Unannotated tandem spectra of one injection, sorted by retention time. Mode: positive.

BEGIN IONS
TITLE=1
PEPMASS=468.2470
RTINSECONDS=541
119.0915 9
131.0780 9
133.0658 14
134.0727 9
137.0888 8
153.1600 9
162.1435 9
189.1299 48
191.1410 33
204.1378 10
231.1726 19
237.1484 12
245.1922 33
246.2075 22
255.2199 10
271.1410 10
300.0411 16
318.1003 10
356.1194 100
357.0873 14
357.1290 17
358.1135 10
END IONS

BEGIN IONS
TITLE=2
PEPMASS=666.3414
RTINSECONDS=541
171.1204 9
185.1597 7
217.1597 8
255.2353 8
260.1474 6
309.1306 11
337.2204 8
339.1997 9
345.2709 6
351.2049 8
351.2686 100
352.2733 27
356.0959 18
404.0843 7
495.2145 6
499.3330 7
501.2270 8
524.4802 7
610.3006 7
621.9814 13
622.0408 6
666.3453 27
END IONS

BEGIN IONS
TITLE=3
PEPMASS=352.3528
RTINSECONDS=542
111.1172 2
119.0844 2
126.0810 2
130.1551 4
135.0096 2
144.1397 2
167.9897 34
168.0367 3
168.0739 3
168.9931 4
169.9844 5
173.1197 2
201.2072 2
231.2148 2
242.2434 4
243.2342 2
270.2802 10
271.2806 4
284.3130 2
298.2994 7
350.2821 2
352.3488 100
END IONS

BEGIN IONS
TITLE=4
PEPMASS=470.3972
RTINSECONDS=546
101.1136 5
107.0443 9
108.0525 5
112.1131 14
121.0616 5
135.1148 12
149.1289 8
167.1619 5
173.1365 5
177.1706 5
246.1523 4
247.2344 9
282.2803 9
364.3568 100
365.3625 19
365.4432 5
468.2413 4
END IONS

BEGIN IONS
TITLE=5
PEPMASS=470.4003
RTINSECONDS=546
100.1078 8
107.0462 27
112.1145 10
121.0985 10
125.1341 10
128.1052 27
135.1164 7
149.1269 8
151.1456 7
161.1338 7
168.1330 7
189.1289 7
265.2472 7
282.2738 24
283.2824 7
294.2630 7
304.2156 13
364.3528 100
365.3589 32
366.3603 9
468.4306 7
470.4025 13
END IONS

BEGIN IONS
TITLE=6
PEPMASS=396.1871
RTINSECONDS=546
165.9737 20
166.9783 12
173.0930 4
199.9621 100
200.9664 10
201.1586 4
201.9501 6
342.2683 5
394.3513 8
END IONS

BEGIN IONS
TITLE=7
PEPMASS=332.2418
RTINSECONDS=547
107.0804 64
169.8604 100
176.0849 70
205.0891 90
234.0928 77
277.1841 63
330.1543 80
330.2784 83
END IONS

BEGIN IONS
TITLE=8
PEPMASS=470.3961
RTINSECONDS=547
97.0624 21
100.1038 17
112.1174 22
121.1099 18
123.1155 14
135.1109 15
149.0948 17
149.1337 21
153.1209 21
247.2467 19
265.2273 22
282.2804 17
364.3478 94
364.3878 100
365.3469 55
365.3898 19
365.4173 22
366.3622 23
404.3731 16
467.3206 20
467.3455 15
468.3583 26
END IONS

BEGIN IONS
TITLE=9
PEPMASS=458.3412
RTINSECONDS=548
137.1305 9
139.0193 9
142.0665 9
167.9818 8
220.1165 100
221.0972 12
221.1253 41
224.1396 8
233.1860 8
257.2437 10
268.2605 19
273.2529 10
291.1837 10
291.2139 11
292.2025 12
315.2841 10
347.2124 10
352.2490 10
375.2067 12
376.2191 8
418.3882 11
441.3134 9
END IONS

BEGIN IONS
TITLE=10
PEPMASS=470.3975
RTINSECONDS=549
100.1149 5
107.0469 21
108.0495 5
111.1172 8
112.1081 9
119.0869 4
123.1143 5
167.0887 5
191.1842 4
198.1876 5
247.2448 4
265.2462 7
282.2805 13
364.3577 100
365.3645 17
388.3216 5
END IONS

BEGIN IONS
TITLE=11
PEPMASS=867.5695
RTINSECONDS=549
126.0526 8
134.0549 8
142.0271 28
150.0532 8
151.0824 15
166.0242 12
168.0661 100
175.0824 7
184.0354 42
193.0958 21
206.0201 15
248.0347 35
249.0639 29
266.0395 23
268.2577 8
273.0614 20
284.0525 46
291.0697 56
292.0781 6
309.0826 62
327.0953 65
328.0963 12
END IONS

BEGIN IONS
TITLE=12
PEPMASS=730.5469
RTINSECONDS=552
120.9634 4
126.0513 23
138.0524 100
139.0538 10
144.0642 25
163.1143 5
168.0631 38
169.0657 5
186.0740 57
195.0029 32
204.0855 86
205.0875 4
END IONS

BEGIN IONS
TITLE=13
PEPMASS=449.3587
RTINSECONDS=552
109.0962 53
119.0868 52
133.0613 46
149.0288 56
151.1091 44
164.0556 50
167.9937 99
169.0824 37
196.1151 100
197.1581 48
198.0988 32
205.1976 48
215.1509 50
224.1432 28
281.2107 63
281.2376 55
391.2796 31
394.2786 29
397.3866 34
400.3844 33
433.2608 30
447.3569 90
END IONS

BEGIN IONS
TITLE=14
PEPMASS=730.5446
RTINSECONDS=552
109.0199 5
117.0668 7
118.0713 4
119.0809 6
126.0509 48
138.0538 100
139.0586 5
144.0610 25
162.1078 6
163.1105 11
168.0635 53
169.0698 6
186.0757 58
195.0039 70
204.0871 50
205.0841 13
510.4805 5
537.4916 13
538.4872 6
559.4630 8
727.4668 7
728.5106 9
END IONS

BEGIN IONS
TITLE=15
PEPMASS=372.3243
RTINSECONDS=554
142.0812 5
163.1116 7
165.9736 6
177.1025 9
178.1243 15
218.1609 6
246.1086 4
247.1843 3
258.2137 11
260.1245 5
262.2414 6
266.9925 6
275.2413 6
290.2523 78
291.2529 28
310.2965 4
336.2516 6
370.2277 9
370.2838 14
370.3327 6
372.3223 100
END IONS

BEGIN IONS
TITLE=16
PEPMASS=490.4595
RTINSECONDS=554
97.0701 6
97.1019 8
100.0740 7
107.0786 6
109.1032 6
114.0891 10
123.1158 7
163.1439 7
180.1769 6
182.1909 19
183.1909 7
252.2187 8
252.2443 10
282.2817 13
284.2929 100
285.2901 17
286.2970 6
364.3537 54
365.3424 18
420.4113 37
421.4208 15
490.4550 10
END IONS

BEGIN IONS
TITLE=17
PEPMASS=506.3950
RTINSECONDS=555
105.0655 32
109.1007 49
165.0619 29
168.9997 45
170.0160 30
191.1451 29
194.1954 40
213.1645 29
243.1195 32
247.2008 45
248.2219 29
251.0587 55
256.2157 29
290.1849 27
296.2552 29
341.2406 30
397.2227 29
424.3205 99
424.3439 100
425.3291 72
465.3860 30
504.4372 32
END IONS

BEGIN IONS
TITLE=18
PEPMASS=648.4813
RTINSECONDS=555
129.0703 16
177.0880 24
190.1237 39
245.1198 58
258.1459 14
276.1558 21
286.1454 100
304.1555 87
305.1562 21
322.1632 32
332.1522 28
332.2190 28
350.1709 18
360.2155 27
378.2264 89
379.2247 20
406.2272 41
434.2875 25
462.2932 31
490.3504 20
509.4513 26
510.4519 18
END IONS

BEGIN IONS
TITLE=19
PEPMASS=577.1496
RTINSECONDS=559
145.1041 13
149.0853 13
167.0355 13
167.9928 19
187.0625 22
187.1015 100
201.1699 12
215.1734 40
215.2035 27
243.1794 36
251.0350 14
261.1333 26
354.0900 24
356.0991 19
370.1046 12
410.0579 21
410.1670 65
411.1422 36
413.9709 13
517.3207 13
575.4362 14
577.1528 15
END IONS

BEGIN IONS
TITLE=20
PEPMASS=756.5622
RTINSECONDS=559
109.0312 6
126.0521 39
138.0546 100
139.0564 10
144.0627 21
145.0650 4
168.0610 49
169.0681 6
186.0758 74
187.0725 7
204.0842 97
205.0764 5
276.2677 4
299.2779 5
394.3824 6
END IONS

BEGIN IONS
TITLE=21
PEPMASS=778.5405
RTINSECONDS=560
103.0411 7
105.0824 7
117.0948 7
167.9872 10
186.0746 7
293.1828 7
327.0782 8
351.1910 6
453.2150 11
467.2119 6
524.3090 12
525.3293 14
536.3085 16
537.3284 9
593.3652 30
719.5041 62
720.5173 29
741.5013 8
775.5424 6
776.2621 5
776.5268 11
778.5469 100
END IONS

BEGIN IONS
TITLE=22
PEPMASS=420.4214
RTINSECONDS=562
97.0973 15
114.0925 22
121.1053 10
123.1201 11
127.1126 15
135.0987 10
149.1395 16
163.1527 23
175.1417 10
177.1512 12
197.1187 15
201.1253 11
201.1552 10
228.1784 10
271.2076 12
280.2598 12
306.0728 11
321.3142 11
338.3167 12
350.3401 12
418.4067 18
420.4229 100
END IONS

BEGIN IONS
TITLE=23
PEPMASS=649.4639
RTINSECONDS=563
151.1441 10
164.0471 10
175.1318 10
177.0849 8
207.1483 10
213.0387 15
213.0915 13
226.1025 8
243.1117 8
244.0905 8
294.1432 9
364.3534 10
364.4182 11
405.1972 9
509.4682 22
510.4739 18
535.3370 23
537.3559 18
538.3547 11
647.4592 35
647.5057 15
649.4664 100
END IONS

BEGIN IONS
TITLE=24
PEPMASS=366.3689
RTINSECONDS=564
121.1001 6
130.1613 15
166.9896 5
184.1702 6
199.9650 5
199.9918 6
265.2582 5
284.2967 100
285.2870 13
312.3454 6
364.3593 6
END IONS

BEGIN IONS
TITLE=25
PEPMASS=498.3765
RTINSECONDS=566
105.0317 18
105.0659 5
115.0501 6
121.0638 5
128.0615 15
129.0668 51
130.0741 13
133.0869 5
137.0408 100
139.0375 8
153.0370 5
159.1176 4
163.0599 19
163.1546 4
175.0094 5
207.1178 88
208.1208 17
223.1122 7
239.0934 6
241.1022 14
242.1059 9
333.2672 4
END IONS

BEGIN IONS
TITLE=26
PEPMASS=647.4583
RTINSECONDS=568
121.0626 46
147.1201 49
149.1288 55
165.1780 41
184.0856 39
187.0741 43
211.0365 50
211.0561 100
213.0654 52
215.0429 49
215.1831 46
225.0873 61
308.3022 49
327.2851 39
364.3484 68
474.2646 47
475.2977 62
477.2840 47
509.4007 38
509.4474 38
535.3243 86
644.4555 44
END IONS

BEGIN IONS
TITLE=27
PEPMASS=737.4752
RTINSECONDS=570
126.0557 4
134.0607 4
195.0063 7
198.9763 8
203.0658 4
216.1375 9
244.1347 4
281.1208 4
290.1488 5
308.1493 9
313.2747 10
326.3070 4
363.2643 6
523.5247 4
563.4968 6
564.5341 5
565.5162 6
565.5494 4
575.4285 7
576.4350 5
735.4540 6
737.4763 100
END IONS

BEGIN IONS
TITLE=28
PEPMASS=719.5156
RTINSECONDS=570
195.0026 100
234.1461 23
262.1451 10
290.1324 17
299.2591 11
308.1467 38
327.0869 27
327.2822 7
346.1945 9
402.2215 7
453.2166 22
467.2325 15
523.4729 12
524.4924 15
545.4464 7
546.4692 11
551.5039 13
579.3639 19
580.3778 9
593.3933 30
594.3859 10
717.4544 15
END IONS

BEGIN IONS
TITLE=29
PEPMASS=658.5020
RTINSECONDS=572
101.0631 5
121.1039 5
135.1138 5
137.1374 7
176.0252 5
211.0757 5
364.3264 5
414.2549 5
416.2287 9
432.2415 7
434.2447 9
449.2513 5
544.3661 28
545.3351 5
545.3636 9
545.4138 5
546.3737 29
546.4501 5
547.3710 10
547.4052 8
656.4862 65
658.5020 100
END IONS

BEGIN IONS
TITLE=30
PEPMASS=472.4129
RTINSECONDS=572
100.1092 7
105.0634 10
107.0513 43
112.0891 8
112.1126 15
137.1362 6
145.1038 6
159.1079 8
193.1114 10
205.1938 7
236.1893 6
251.0199 7
264.2321 6
273.1610 6
284.2295 11
284.3013 100
285.2972 23
297.0934 7
366.2740 6
366.3677 60
367.3672 22
423.4054 8
END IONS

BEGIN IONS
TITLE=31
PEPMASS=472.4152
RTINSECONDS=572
107.0487 5
108.0543 8
112.1134 4
135.0354 6
149.1417 5
151.0732 4
151.1487 6
167.9926 7
169.9826 5
259.2439 5
284.2310 5
284.3022 100
284.3568 4
285.3023 12
285.3354 14
312.2856 5
313.8021 6
366.2870 6
366.3824 76
367.3840 19
368.3676 4
END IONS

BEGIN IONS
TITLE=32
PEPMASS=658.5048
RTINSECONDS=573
95.0847 3
158.9445 3
176.1134 3
255.1579 3
265.1291 3
278.1635 3
288.1112 3
321.1166 3
416.2371 4
432.2207 5
432.2718 4
434.2739 5
435.2583 3
544.3571 6
544.3913 6
545.3644 3
545.4349 3
546.3813 23
599.4851 3
632.5005 2
656.4872 25
658.4999 100
END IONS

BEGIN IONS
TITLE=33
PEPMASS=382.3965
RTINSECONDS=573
102.0857 8
130.1562 100
131.1602 9
144.1351 7
145.0443 7
145.1021 7
157.0892 6
200.1866 8
201.1633 6
206.9952 9
214.2114 6
252.2640 14
270.2801 38
271.2619 5
273.1239 5
281.2009 6
285.2972 5
326.3369 87
327.3306 24
328.3442 6
380.3584 4
380.3900 6
END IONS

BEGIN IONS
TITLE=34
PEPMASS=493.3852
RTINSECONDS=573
122.0185 16
153.0599 16
172.8580 15
206.1055 12
269.1517 21
271.1813 14
299.0117 10
316.7827 9
319.8056 13
323.3397 10
330.2304 9
336.8346 18
381.2582 100
382.2635 22
382.3005 17
383.2672 11
399.3950 9
438.2591 9
485.6516 10
490.3441 15
491.3111 11
493.3807 98
END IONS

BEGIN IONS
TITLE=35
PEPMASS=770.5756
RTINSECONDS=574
109.0299 6
126.0556 38
127.0658 5
136.0824 4
138.0558 100
139.0573 9
144.0645 23
168.0661 63
169.0588 6
169.0721 8
186.0755 71
187.0746 7
187.1062 4
194.9932 6
204.0846 73
205.0857 15
340.2234 4
382.2254 7
512.3896 4
666.5315 5
END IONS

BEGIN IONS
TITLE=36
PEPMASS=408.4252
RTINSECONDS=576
100.1174 4
102.0870 6
206.1000 6
256.2625 7
257.2766 5
284.2448 14
284.2975 100
285.2375 5
285.2958 17
326.2744 17
326.3480 87
327.3410 13
327.3632 14
328.3795 4
408.4210 33
END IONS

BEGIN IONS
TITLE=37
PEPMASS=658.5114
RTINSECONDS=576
155.0360 19
179.1020 23
201.1579 32
211.1375 23
225.0805 20
275.1716 18
293.1842 20
317.1538 16
362.3022 29
375.1129 18
430.3282 16
432.2179 28
434.1847 19
544.2517 17
544.3428 32
545.4331 19
546.2480 17
546.3286 100
546.3729 38
546.4194 24
639.9949 22
656.4573 36
END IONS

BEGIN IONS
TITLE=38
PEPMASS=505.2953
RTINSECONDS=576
109.1024 7
131.0964 8
135.0168 5
151.1597 5
167.9556 15
167.9975 100
168.9975 8
169.9948 14
240.1079 5
243.1933 4
245.2270 6
415.3901 6
END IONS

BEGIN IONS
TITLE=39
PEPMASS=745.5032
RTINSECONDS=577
117.0742 16
138.0507 16
141.0924 10
168.0582 14
182.0804 9
186.0673 11
195.0042 100
204.0828 20
205.1032 9
284.1572 9
299.2467 10
307.1734 10
419.2337 13
420.2233 11
433.1999 10
447.2550 14
551.4918 20
552.5060 11
688.5175 12
741.5079 22
742.4875 30
743.5284 13
END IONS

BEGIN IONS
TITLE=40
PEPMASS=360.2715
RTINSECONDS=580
116.0597 6
163.0317 6
175.0982 3
176.0582 5
177.1831 6
190.0768 5
228.0559 5
341.1834 5
358.0834 3
358.2329 5
360.2662 100
END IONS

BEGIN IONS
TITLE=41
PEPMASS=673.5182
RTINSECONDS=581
146.9760 6
163.1519 8
167.9899 12
177.0868 100
178.0914 7
178.1229 9
193.1210 28
209.1694 5
265.1780 19
334.3160 7
337.2303 50
337.3611 5
338.2235 6
338.2621 7
338.3049 6
425.3209 7
497.3738 14
497.4217 9
498.3610 7
576.4786 5
671.5094 6
673.5181 6
END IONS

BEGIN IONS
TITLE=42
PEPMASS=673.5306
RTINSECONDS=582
109.1025 4
149.0902 9
164.0141 4
167.9807 6
177.0880 100
178.0852 16
178.1047 5
179.0984 12
193.1211 39
195.0801 5
265.1835 21
266.1804 5
337.1654 7
337.2323 50
338.2373 9
353.2732 12
398.2508 5
425.3101 6
497.3987 13
498.3789 7
535.4636 12
671.1324 5
END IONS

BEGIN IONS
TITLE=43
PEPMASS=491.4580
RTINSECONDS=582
151.1517 5
163.0345 8
178.2139 6
192.8593 6
225.2028 6
248.2381 6
266.2868 5
274.8398 8
276.0871 6
284.2928 100
284.3427 10
285.2999 36
318.7910 13
363.1573 6
366.2982 18
366.3779 72
366.4368 5
367.3638 12
367.4199 8
381.2735 7
408.7953 10
426.7961 6
END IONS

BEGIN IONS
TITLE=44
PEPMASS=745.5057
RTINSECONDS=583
118.0674 10
133.9697 8
168.0569 8
176.9837 9
195.0040 100
195.9815 8
196.0132 9
204.1071 8
228.0972 8
236.1286 10
300.2485 8
309.1455 8
419.2109 11
447.2343 13
551.4968 27
551.5443 12
701.3925 10
741.4731 9
742.5135 19
743.4958 8
743.5433 12
745.4946 25
END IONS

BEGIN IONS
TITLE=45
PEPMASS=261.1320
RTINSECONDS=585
146.0846 6
160.0974 9
244.1797 9
261.1330 100
END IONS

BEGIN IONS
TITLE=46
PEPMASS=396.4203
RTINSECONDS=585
105.0670 8
128.1451 5
130.1575 9
143.0863 7
158.1752 7
158.1990 6
171.0303 5
173.0176 6
197.1969 5
256.2381 11
256.2664 19
257.1129 5
264.0721 6
285.3140 6
312.2994 7
326.2837 6
326.3457 55
327.3506 12
353.2501 5
394.3581 7
394.4076 27
396.4241 100
END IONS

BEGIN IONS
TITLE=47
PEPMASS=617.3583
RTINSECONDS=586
135.1105 13
203.1403 13
219.1720 100
220.1788 22
224.1971 12
232.1750 19
233.1289 11
259.1686 14
305.1288 15
312.3242 13
333.1245 25
335.0994 19
351.1218 30
364.3421 17
364.3811 11
451.2235 12
460.2757 11
477.2764 14
477.9992 20
496.0071 11
569.2896 12
572.4001 11
END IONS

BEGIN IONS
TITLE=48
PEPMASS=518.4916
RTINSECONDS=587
95.0702 13
97.0967 10
109.1110 9
111.0984 10
165.1648 13
182.1840 16
189.1637 8
221.1164 11
223.0631 15
250.2598 10
251.0477 9
252.2299 17
253.2423 13
312.3219 100
313.2936 14
313.3239 10
448.3797 9
448.4498 78
448.5139 10
449.4470 41
515.3007 8
518.4915 14
END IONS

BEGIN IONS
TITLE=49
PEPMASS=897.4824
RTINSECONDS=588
107.0461 11
149.0474 14
149.0637 13
163.1109 61
206.1253 10
219.1841 12
267.1113 12
289.0709 11
415.1802 31
416.1507 13
457.1740 12
513.2035 10
563.2137 100
564.2008 60
564.2377 28
565.2509 10
619.2940 82
620.3021 10
621.2657 14
675.3524 57
676.3619 12
712.3058 12
END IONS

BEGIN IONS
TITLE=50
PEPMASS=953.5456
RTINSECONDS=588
107.0474 19
149.0628 11
163.1105 59
164.1096 11
205.1254 12
248.1574 13
415.1729 33
457.1842 14
471.2227 13
527.2765 17
563.2177 85
564.2267 100
565.2313 29
619.1965 12
619.2864 63
620.3041 51
675.3646 50
676.3542 25
677.4048 18
731.4119 47
732.4269 19
769.3513 11
END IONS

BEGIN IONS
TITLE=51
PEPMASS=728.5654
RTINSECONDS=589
107.0472 19
110.0554 37
111.0336 20
126.0521 19
128.0675 48
146.0853 13
163.1082 34
170.0727 100
170.1243 16
171.0722 13
171.0957 16
188.0829 79
194.9957 41
195.0118 36
199.9801 18
205.1237 16
219.1709 15
229.1902 14
288.1581 15
347.1647 17
461.0714 16
564.3162 15
END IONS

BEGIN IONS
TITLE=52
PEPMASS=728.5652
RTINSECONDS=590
100.0799 15
117.0745 12
119.0428 9
129.0626 15
147.0865 11
163.1135 33
170.0814 100
171.0895 14
177.1275 10
188.0864 28
194.9863 18
195.0058 69
312.3307 9
451.2284 12
520.9652 11
537.4664 9
552.4952 10
561.3346 13
563.2479 10
569.2966 17
573.4836 12
728.5576 9
END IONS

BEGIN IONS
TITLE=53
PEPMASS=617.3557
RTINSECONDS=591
123.1159 11
165.1201 11
218.1166 10
219.1686 100
219.2344 9
292.1339 10
308.1297 11
321.1078 9
333.1059 11
335.0732 15
351.1002 22
351.1331 20
433.1593 10
440.3556 11
462.1539 10
470.3187 10
475.1624 12
477.2668 11
519.1775 9
539.9854 10
540.0243 10
559.5038 11
END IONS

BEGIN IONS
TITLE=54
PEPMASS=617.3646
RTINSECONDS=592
216.0909 11
219.1763 100
220.1815 9
230.1080 11
231.1074 15
291.9055 9
292.1391 9
307.1371 15
333.0915 17
349.1340 14
351.1364 24
352.1295 14
356.2823 10
364.3738 12
439.3725 10
493.1956 14
539.9918 14
550.5223 11
562.3593 14
573.4274 10
590.3040 11
595.2344 10
END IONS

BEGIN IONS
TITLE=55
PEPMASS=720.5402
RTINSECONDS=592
95.0885 11
195.0022 67
251.0406 9
290.0434 10
327.0855 25
436.2845 9
453.2252 14
454.2293 11
467.2191 10
496.2877 11
523.4891 9
524.4686 10
548.4135 11
549.4010 10
549.4930 15
551.5100 11
579.3682 11
593.3811 10
608.4224 59
609.4287 9
717.4602 15
720.5472 100
END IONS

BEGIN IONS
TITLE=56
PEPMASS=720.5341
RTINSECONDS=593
195.0011 100
196.0087 15
216.1391 14
234.1576 17
260.1257 15
278.1388 42
324.1435 21
327.0688 19
328.0791 15
436.2802 16
452.3152 16
453.2290 40
496.2957 44
496.3446 17
523.4748 15
579.3465 14
579.3987 22
593.3820 20
594.3589 18
608.4166 61
609.4052 31
609.4546 14
END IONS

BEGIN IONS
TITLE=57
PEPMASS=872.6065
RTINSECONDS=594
221.1313 10
229.1320 6
314.1243 8
336.1411 7
362.1515 12
381.2049 7
397.2255 8
434.2734 9
436.1967 7
461.2681 6
584.3481 6
690.4302 6
700.4956 7
719.5236 9
735.3451 6
760.4958 7
813.5903 7
813.6924 7
814.6447 9
827.3015 7
870.6098 23
872.6057 100
END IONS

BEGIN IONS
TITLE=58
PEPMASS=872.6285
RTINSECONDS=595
152.0915 8
193.0928 6
197.9872 8
200.9648 8
213.1011 7
246.1140 6
249.1434 6
304.1612 9
305.1883 6
335.0495 6
362.1521 8
379.1925 7
486.1291 6
705.5222 6
728.4429 6
760.5460 7
761.4879 10
794.5734 6
812.6037 7
835.5446 7
870.6125 18
872.6387 100
END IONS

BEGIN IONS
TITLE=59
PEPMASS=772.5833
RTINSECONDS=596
126.0531 27
138.0517 68
144.0635 20
168.0626 46
186.0741 51
187.0762 5
204.0854 100
205.0918 13
511.3651 5
END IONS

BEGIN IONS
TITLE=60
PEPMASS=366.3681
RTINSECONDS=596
102.0874 13
129.0378 5
135.1128 4
199.1457 5
200.1529 5
246.1686 5
284.2971 100
285.2974 15
366.3726 18
END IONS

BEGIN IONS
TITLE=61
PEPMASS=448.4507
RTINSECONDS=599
109.0994 17
111.1172 20
121.1002 18
130.0288 16
135.1126 34
136.1159 18
137.1387 21
142.1161 17
149.1147 15
156.1255 21
184.1992 21
191.1837 14
212.2072 34
254.2487 16
283.2231 17
283.3242 27
299.0177 18
322.3533 21
351.3773 18
366.2476 24
404.3071 25
448.4496 100
END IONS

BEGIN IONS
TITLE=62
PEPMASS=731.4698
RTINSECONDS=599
109.1067 7
167.9943 14
173.0945 10
176.9950 9
178.0185 8
195.0020 100
196.0004 9
362.3621 7
476.2506 6
481.2399 8
536.4276 7
537.5056 12
538.4915 8
539.4785 9
552.5270 8
559.4493 10
564.3371 8
565.3395 13
577.4816 6
669.4006 13
690.4357 8
727.5049 7
END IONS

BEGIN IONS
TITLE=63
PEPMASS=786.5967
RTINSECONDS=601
119.9542 20
184.0689 22
190.0867 21
233.0843 21
259.1878 18
262.8118 18
284.1687 22
549.4659 19
560.3151 22
562.3472 40
563.2276 20
674.4493 21
674.4866 46
675.4538 37
677.4332 20
742.4918 20
744.4431 20
768.5613 17
783.2548 26
783.5272 35
784.4825 18
784.5688 100
END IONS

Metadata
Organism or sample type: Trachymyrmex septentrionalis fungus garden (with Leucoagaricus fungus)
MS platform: maXis
Material: fungus garden
Health: healthy
Setting: North Carolina (colony collection site)
Latitude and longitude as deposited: 34.68 N, 78.60 W
Method: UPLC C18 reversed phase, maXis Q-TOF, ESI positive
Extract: dichloromethane-methanol 2:1
Study: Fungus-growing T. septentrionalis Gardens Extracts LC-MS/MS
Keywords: Trachymyrmex septentrionalis
